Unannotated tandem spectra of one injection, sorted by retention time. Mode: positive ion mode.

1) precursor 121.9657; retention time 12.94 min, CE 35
(94.065 100)
(93.057 60)
(62.929 44)
(50.007 38)

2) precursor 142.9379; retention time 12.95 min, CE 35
(131.156 86)
(106.205 93)
(102.074 91)
(98.704 84)
(81.235 100)
(59.930 90)

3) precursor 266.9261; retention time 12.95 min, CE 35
(226.868 80)
(220.980 100)
(167.166 67)
(57.063 63)

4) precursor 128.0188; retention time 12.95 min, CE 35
(105.003 100)
(100.843 47)
(100.024 49)
(63.838 43)
(61.512 44)
(54.918 43)
(54.175 53)

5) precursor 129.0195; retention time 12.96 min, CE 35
(122.611 81)
(60.328 75)
(55.525 86)
(51.755 86)
(50.619 100)

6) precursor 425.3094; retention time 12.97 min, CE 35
(390.320 100)
(373.967 74)
(210.020 85)
(160.960 88)
(145.005 84)
(136.049 74)
(110.948 77)
(100.054 79)
(100.038 88)
(98.925 70)

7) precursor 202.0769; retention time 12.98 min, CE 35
(202.077 100)
(179.561 3)
(173.460 9)
(87.496 3)
(77.103 3)
(72.413 3)
(69.327 3)
(66.199 3)
(58.149 3)
(54.738 3)

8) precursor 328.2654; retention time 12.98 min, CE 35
(304.230 16)
(214.100 17)
(201.934 18)
(142.947 14)
(117.072 20)
(98.983 100)
(93.036 59)
(89.059 16)
(79.066 13)
(75.026 28)

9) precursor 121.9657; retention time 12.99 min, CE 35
(119.524 70)
(94.065 100)
(86.642 75)
(73.680 83)

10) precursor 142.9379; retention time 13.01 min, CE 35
(108.099 82)
(102.852 94)
(102.019 80)
(66.088 100)

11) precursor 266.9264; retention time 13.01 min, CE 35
(191.899 46)
(189.603 45)
(173.463 100)
(147.384 45)
(147.375 59)
(147.366 74)
(147.356 89)
(147.347 71)
(97.759 45)
(95.085 51)

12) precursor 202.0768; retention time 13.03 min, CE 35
(202.077 100)
(104.017 3)
(98.934 3)
(72.893 4)
(70.987 3)

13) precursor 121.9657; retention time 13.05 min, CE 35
(101.966 47)
(94.065 100)
(93.057 66)

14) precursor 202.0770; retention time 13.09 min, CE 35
(202.077 100)
(161.875 4)
(156.874 3)
(132.148 4)
(117.128 3)

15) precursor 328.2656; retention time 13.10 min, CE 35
(304.230 18)
(186.122 15)
(176.196 13)
(136.886 14)
(133.085 21)
(117.072 21)
(98.984 100)
(93.036 62)
(75.026 25)

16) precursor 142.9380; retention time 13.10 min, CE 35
(123.816 100)
(91.163 98)
(81.366 89)
(72.307 96)
(58.678 91)
(54.062 98)

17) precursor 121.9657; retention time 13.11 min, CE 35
(116.936 65)
(106.870 60)
(93.057 70)
(84.096 58)
(80.049 100)
(71.880 66)
(62.929 74)

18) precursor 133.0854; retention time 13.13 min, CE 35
(94.900 57)
(72.081 100)
(67.944 62)

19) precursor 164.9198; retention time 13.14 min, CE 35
(164.919 100)
(126.722 81)
(120.929 81)
(101.698 93)
(101.667 87)
(86.513 89)
(79.730 86)
(71.679 75)
(50.047 91)

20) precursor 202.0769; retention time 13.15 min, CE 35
(202.077 100)
(159.000 3)
(151.847 4)
(94.942 3)
(66.958 3)

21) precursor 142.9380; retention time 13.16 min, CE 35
(127.476 79)
(116.078 85)
(115.315 100)
(103.896 78)

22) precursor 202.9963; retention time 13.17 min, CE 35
(199.971 18)
(197.991 32)
(179.980 64)
(156.974 19)
(156.964 23)
(147.106 15)
(100.024 100)
(60.093 19)

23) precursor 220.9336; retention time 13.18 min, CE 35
(177.704 28)
(173.465 100)
(173.456 68)
(130.887 29)
(90.976 81)
(81.292 27)
(79.091 27)
(61.857 32)
(58.150 28)
(55.586 26)

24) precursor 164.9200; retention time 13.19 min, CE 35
(164.920 100)
(149.960 98)
(77.957 85)
(57.951 79)

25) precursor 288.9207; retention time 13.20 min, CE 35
(253.902 26)
(237.907 42)
(232.087 28)
(220.935 28)
(208.973 36)
(171.137 90)
(145.910 31)
(90.976 100)
(70.061 28)
(57.070 85)

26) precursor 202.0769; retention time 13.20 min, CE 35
(202.077 100)
(199.139 3)
(157.102 3)
(121.086 3)
(105.098 4)

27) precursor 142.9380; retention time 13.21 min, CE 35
(126.014 83)
(111.133 78)
(56.949 100)
(51.947 91)

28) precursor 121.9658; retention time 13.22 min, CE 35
(118.115 43)
(94.065 60)
(80.049 61)
(62.929 100)

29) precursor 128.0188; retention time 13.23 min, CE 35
(102.885 98)
(90.116 100)
(79.053 86)

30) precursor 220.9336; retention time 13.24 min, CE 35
(198.315 18)
(173.462 100)
(90.976 53)
(86.138 16)
(78.007 16)
(71.271 14)
(64.222 15)
(61.522 19)
(59.146 18)

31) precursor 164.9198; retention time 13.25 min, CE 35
(164.920 51)
(147.375 55)
(147.366 90)
(147.357 100)
(147.348 94)
(147.340 43)
(112.174 50)
(108.192 52)
(66.344 48)
(62.577 47)

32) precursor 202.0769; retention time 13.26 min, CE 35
(202.077 100)
(173.104 3)
(134.172 4)
(120.122 4)
(91.922 4)

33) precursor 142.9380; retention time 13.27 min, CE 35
(74.231 92)
(72.345 100)
(70.544 94)

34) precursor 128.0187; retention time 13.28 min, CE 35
(101.882 98)
(91.069 85)
(86.992 100)
(59.958 78)
(51.926 88)

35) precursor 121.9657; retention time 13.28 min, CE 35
(94.065 100)
(93.057 82)
(68.073 55)
(66.022 48)
(62.929 82)
(51.040 57)

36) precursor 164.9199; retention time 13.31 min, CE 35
(123.112 88)
(113.125 92)
(98.061 90)
(91.047 87)
(50.953 100)

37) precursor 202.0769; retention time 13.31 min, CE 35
(202.077 100)
(173.465 6)
(173.456 5)
(157.818 3)
(102.669 3)
(80.512 3)
(71.894 4)
(68.821 3)

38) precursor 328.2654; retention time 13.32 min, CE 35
(322.259 15)
(304.231 16)
(283.173 18)
(200.059 15)
(164.014 16)
(133.085 17)
(117.073 24)
(98.984 100)
(93.036 46)
(75.026 36)

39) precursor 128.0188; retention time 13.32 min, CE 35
(120.362 92)
(76.197 97)
(71.702 90)
(70.317 91)
(69.262 99)
(67.335 88)
(64.317 100)
(56.291 88)
(55.054 83)
(53.419 86)

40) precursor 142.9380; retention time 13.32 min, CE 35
(135.303 87)
(110.971 85)
(95.589 93)
(73.105 95)
(62.409 84)
(60.630 88)
(59.464 98)
(50.631 100)

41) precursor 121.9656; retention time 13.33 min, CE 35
(105.069 67)
(104.009 58)
(94.065 100)
(93.057 87)
(76.984 60)
(64.949 59)
(56.000 59)

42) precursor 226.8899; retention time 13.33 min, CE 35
(176.946 23)
(117.079 23)
(100.112 100)
(95.872 25)
(60.009 34)
(53.035 24)

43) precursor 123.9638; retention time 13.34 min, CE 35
(116.072 62)
(112.039 100)

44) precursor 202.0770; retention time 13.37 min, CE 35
(202.077 100)
(199.025 3)
(97.006 3)
(61.015 3)

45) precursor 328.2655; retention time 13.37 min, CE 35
(252.057 14)
(214.897 15)
(157.077 14)
(155.964 16)
(117.072 20)
(98.984 100)
(93.036 62)
(75.026 33)
(72.898 15)

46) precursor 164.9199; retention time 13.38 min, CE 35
(147.376 69)
(147.368 88)
(147.359 100)
(147.350 72)
(147.343 73)
(91.632 42)
(75.179 43)
(71.230 40)
(58.709 37)
(50.001 38)

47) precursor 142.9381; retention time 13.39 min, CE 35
(131.119 78)
(118.967 100)
(85.197 81)
(82.120 74)
(70.550 83)
(66.359 76)
(64.934 87)

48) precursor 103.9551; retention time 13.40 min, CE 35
(79.962 35)
(70.978 31)
(62.929 88)
(58.065 100)
(57.075 32)

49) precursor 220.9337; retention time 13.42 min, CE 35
(173.458 50)
(147.375 36)
(147.366 50)
(147.358 62)
(147.348 36)
(147.341 28)
(147.331 28)
(145.692 25)
(104.037 28)
(90.976 100)

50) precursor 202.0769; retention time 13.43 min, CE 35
(202.077 100)
(194.813 3)
(123.949 3)
(120.054 3)
(115.977 3)
(110.967 3)
(102.071 3)
(88.900 3)
(70.991 3)

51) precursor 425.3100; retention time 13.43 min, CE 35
(356.848 24)
(354.825 18)
(243.607 19)
(231.227 17)
(173.462 100)
(156.547 17)
(111.233 22)
(89.179 16)
(79.247 17)
(72.523 19)

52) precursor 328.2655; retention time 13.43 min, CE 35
(217.801 15)
(117.072 28)
(99.946 14)
(98.984 100)
(93.036 46)
(89.059 17)
(75.026 32)
(73.078 13)

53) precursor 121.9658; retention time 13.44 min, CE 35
(101.999 47)
(94.065 100)
(80.049 76)
(62.929 57)

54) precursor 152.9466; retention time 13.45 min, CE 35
(130.016 98)
(117.042 30)
(108.044 31)
(107.000 100)
(102.021 47)
(91.069 28)
(88.990 54)

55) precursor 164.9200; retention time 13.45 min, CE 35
(164.920 100)
(158.121 83)
(117.090 73)
(108.135 70)

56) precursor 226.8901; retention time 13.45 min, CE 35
(173.463 100)
(162.940 26)
(139.689 31)
(108.226 27)
(100.112 86)
(90.976 40)
(84.546 29)

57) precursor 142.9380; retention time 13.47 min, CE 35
(131.156 73)
(124.511 71)
(85.963 74)
(77.666 92)
(69.991 92)
(65.312 78)
(62.161 87)
(61.327 100)
(56.271 67)

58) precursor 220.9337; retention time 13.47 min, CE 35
(162.846 26)
(90.976 100)
(66.038 32)
(64.082 26)

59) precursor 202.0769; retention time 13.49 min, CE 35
(202.077 100)
(157.986 4)
(130.826 3)
(126.102 3)
(75.100 3)
(65.056 3)

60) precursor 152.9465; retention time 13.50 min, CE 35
(149.818 29)
(130.016 70)
(110.905 26)
(107.000 100)
(102.042 29)
(102.021 77)
(89.905 26)
(88.990 46)
(82.083 27)
(50.895 27)

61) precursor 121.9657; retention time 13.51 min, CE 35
(119.052 41)
(94.065 100)
(80.049 46)
(69.883 44)
(62.929 47)

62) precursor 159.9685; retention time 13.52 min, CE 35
(136.041 79)
(132.654 69)
(92.052 100)
(74.896 84)
(68.472 70)
(57.775 83)

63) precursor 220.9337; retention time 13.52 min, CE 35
(191.752 15)
(173.463 100)
(148.879 13)
(122.402 14)
(90.976 67)
(84.693 17)
(80.695 16)
(56.401 15)

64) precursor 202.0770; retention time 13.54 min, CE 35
(202.077 100)
(183.112 3)
(181.136 3)
(135.068 3)

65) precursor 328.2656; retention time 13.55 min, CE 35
(304.231 22)
(277.940 16)
(252.867 18)
(161.996 14)
(133.900 14)
(98.984 100)
(93.036 56)
(89.059 18)
(75.026 40)
(66.020 15)

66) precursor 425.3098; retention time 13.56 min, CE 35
(420.147 98)
(302.905 100)
(296.773 86)
(212.865 78)
(86.069 78)

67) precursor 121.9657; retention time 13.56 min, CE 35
(112.927 45)
(94.065 100)
(93.057 60)
(62.929 79)

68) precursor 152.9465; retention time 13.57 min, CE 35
(130.016 78)
(107.000 46)
(102.021 100)
(93.966 29)

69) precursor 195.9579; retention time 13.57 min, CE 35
(179.851 100)
(103.138 90)
(86.923 79)
(56.048 88)

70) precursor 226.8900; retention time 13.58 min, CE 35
(173.460 100)
(156.397 20)
(132.485 21)
(105.042 20)
(100.112 61)
(79.671 21)
(73.538 21)
(67.765 23)
(64.776 21)
(57.210 21)

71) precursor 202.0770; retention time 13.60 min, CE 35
(202.077 100)
(185.815 4)
(63.071 3)
(60.069 4)

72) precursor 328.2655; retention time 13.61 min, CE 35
(164.180 16)
(141.023 15)
(136.863 14)
(120.088 16)
(117.073 31)
(98.984 100)
(93.036 47)
(86.036 13)
(85.878 14)
(75.026 33)

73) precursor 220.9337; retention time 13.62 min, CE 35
(176.403 15)
(173.463 30)
(173.456 18)
(110.282 15)
(90.976 100)
(90.196 15)
(86.049 15)
(77.266 15)
(65.203 17)

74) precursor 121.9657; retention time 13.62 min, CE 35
(118.896 46)
(105.069 54)
(80.049 100)
(62.929 64)

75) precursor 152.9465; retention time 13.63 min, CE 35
(130.016 46)
(107.000 100)
(102.021 97)
(101.080 38)

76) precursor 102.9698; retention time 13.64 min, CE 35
(86.060 100)
(79.943 12)
(56.964 15)
(53.924 12)

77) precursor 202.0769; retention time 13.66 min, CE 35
(202.077 100)
(132.969 4)
(131.873 4)
(125.943 3)
(101.109 3)

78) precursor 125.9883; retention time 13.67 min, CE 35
(102.970 17)
(84.959 100)
(56.964 59)

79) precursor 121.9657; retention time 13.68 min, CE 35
(115.142 57)
(110.866 54)
(106.864 50)
(94.064 78)
(93.057 100)
(80.049 82)
(62.929 69)

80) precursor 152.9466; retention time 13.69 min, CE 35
(132.076 51)
(130.016 100)
(107.000 91)
(102.022 87)
(88.990 68)

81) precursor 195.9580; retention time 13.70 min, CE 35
(133.080 100)
(119.145 100)
(74.005 79)
(52.022 92)

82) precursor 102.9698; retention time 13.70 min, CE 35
(86.059 100)
(81.887 14)

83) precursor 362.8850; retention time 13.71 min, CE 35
(244.637 12)
(179.708 13)
(173.461 100)
(165.332 11)
(154.546 12)
(106.795 12)
(97.302 11)
(84.696 12)
(69.938 10)
(67.277 11)

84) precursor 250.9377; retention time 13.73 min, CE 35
(174.100 13)
(138.083 12)
(98.984 85)
(60.083 15)
(59.049 100)

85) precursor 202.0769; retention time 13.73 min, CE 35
(202.077 100)
(190.829 4)
(169.920 3)
(102.091 5)
(86.917 3)

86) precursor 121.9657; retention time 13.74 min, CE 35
(105.070 67)
(95.995 57)
(94.908 52)
(94.065 85)
(93.057 100)
(83.094 56)
(77.969 55)
(59.073 56)
(51.990 58)

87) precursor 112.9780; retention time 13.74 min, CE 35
(111.050 61)
(96.080 59)
(71.952 100)
(50.018 45)

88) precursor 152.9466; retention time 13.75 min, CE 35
(149.027 38)
(130.016 100)
(124.133 39)
(122.852 38)
(107.000 70)
(102.021 68)
(88.990 48)
(56.034 51)

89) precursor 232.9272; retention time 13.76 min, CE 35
(143.137 94)
(85.870 93)
(81.076 86)
(70.069 100)
(64.978 93)

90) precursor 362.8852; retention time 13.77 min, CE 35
(250.703 14)
(173.460 100)
(162.908 15)
(140.628 15)
(136.383 14)
(116.318 15)
(108.025 19)
(73.597 16)
(67.869 15)
(65.643 15)

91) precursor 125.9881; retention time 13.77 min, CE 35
(102.970 17)
(84.959 100)
(56.964 53)

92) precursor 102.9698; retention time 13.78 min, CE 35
(92.578 14)
(86.059 100)
(83.134 11)
(74.029 14)
(70.190 13)
(56.964 20)

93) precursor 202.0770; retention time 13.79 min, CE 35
(202.077 100)
(183.839 4)
(122.848 3)
(102.091 7)

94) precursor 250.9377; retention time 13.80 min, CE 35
(140.148 15)
(98.984 98)
(96.921 14)
(70.983 16)
(60.090 16)
(59.050 19)
(59.049 100)

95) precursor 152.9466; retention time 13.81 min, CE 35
(107.000 80)
(105.118 56)
(102.021 85)
(94.131 50)
(88.990 100)
(57.894 55)

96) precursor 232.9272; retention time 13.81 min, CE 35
(190.088 96)
(189.990 100)
(167.085 96)
(116.057 80)
(56.059 85)

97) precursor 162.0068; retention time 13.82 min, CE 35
(154.890 62)
(138.992 100)
(116.013 75)
(89.920 68)

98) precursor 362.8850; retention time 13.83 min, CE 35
(357.358 100)
(255.884 84)
(149.979 76)
(121.986 96)
(114.004 92)
(83.913 84)
(73.036 94)

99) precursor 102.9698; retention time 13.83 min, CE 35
(95.928 11)
(86.060 100)
(66.085 12)
(56.965 17)

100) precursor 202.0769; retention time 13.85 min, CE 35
(202.077 100)
(166.980 4)
(138.974 4)
(62.987 4)
(60.942 4)

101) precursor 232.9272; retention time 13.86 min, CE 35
(227.725 18)
(173.466 49)
(173.457 100)
(159.317 16)
(141.646 16)
(133.401 20)
(124.638 16)
(106.705 20)
(86.791 18)
(65.939 18)

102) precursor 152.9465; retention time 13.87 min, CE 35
(130.016 77)
(108.044 43)
(107.000 100)
(102.021 95)
(66.975 38)

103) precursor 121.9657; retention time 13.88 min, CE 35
(96.132 65)
(94.065 84)
(81.970 58)
(80.049 100)
(77.072 57)
(69.979 69)
(65.921 75)
(62.929 80)
(50.037 51)

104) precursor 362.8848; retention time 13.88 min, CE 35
(206.239 93)
(137.108 85)
(117.939 81)
(117.113 91)
(99.857 72)
(77.970 100)
(73.055 88)

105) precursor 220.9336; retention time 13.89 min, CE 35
(174.937 39)
(173.464 39)
(173.457 33)
(147.385 32)
(147.376 30)
(147.367 52)
(147.359 52)
(147.349 43)
(108.644 28)
(90.976 100)

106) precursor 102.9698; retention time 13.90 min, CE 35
(94.005 13)
(86.060 100)
(77.967 12)
(56.964 31)

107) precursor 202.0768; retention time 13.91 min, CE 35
(202.077 100)
(102.091 5)
(72.042 3)
(71.106 3)
(54.947 3)

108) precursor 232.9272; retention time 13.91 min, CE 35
(199.112 22)
(173.465 80)
(173.456 100)
(132.271 24)
(131.552 24)
(125.316 23)
(103.007 27)
(77.736 25)
(70.190 21)
(65.131 21)

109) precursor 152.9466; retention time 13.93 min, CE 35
(130.016 89)
(107.000 100)
(102.021 65)
(81.997 45)
(70.916 39)

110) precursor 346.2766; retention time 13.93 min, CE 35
(330.339 26)
(318.653 21)
(304.229 100)
(304.211 21)
(286.218 32)
(159.898 21)
(121.860 21)
(117.072 63)
(93.036 94)
(75.026 90)

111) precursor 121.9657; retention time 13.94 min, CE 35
(121.965 58)
(94.065 90)
(80.049 56)
(66.981 59)
(62.929 100)

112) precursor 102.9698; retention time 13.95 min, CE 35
(86.060 100)
(62.346 10)
(56.965 16)
(54.863 10)
(52.566 14)
(51.791 11)

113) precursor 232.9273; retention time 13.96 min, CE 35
(218.785 21)
(211.202 22)
(173.467 37)
(173.458 100)
(111.328 19)
(102.148 19)
(80.324 19)
(78.140 20)
(75.236 20)
(74.102 18)

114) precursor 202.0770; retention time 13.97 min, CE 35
(202.077 100)
(173.466 7)
(173.458 18)
(171.230 3)
(163.305 4)
(146.567 4)
(95.251 3)
(70.030 3)
(66.050 3)
(54.707 3)

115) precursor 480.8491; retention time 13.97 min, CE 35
(449.735 28)
(400.258 30)
(350.889 38)
(282.904 100)
(264.018 28)
(241.173 25)
(194.070 29)
(171.116 34)
(136.984 26)
(90.976 36)

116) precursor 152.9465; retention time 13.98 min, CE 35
(130.016 78)
(125.070 53)
(122.891 43)
(108.044 60)
(107.000 87)
(106.136 39)
(102.021 100)
(92.126 57)
(55.895 58)

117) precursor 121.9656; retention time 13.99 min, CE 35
(119.012 53)
(113.979 48)
(94.065 100)
(80.049 53)
(62.929 90)

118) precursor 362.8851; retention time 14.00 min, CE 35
(172.148 90)
(162.062 81)
(147.968 87)
(114.851 100)

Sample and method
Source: Homo sapiens
Mass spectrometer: Obitrap ID-X Tribrid
Clinical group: deceased body donor
Material: tibial bone
Decomposition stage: Skeletonised
Time: 790 days post-mortem
Method: HILIC, positive ESI, metabolomics
Project: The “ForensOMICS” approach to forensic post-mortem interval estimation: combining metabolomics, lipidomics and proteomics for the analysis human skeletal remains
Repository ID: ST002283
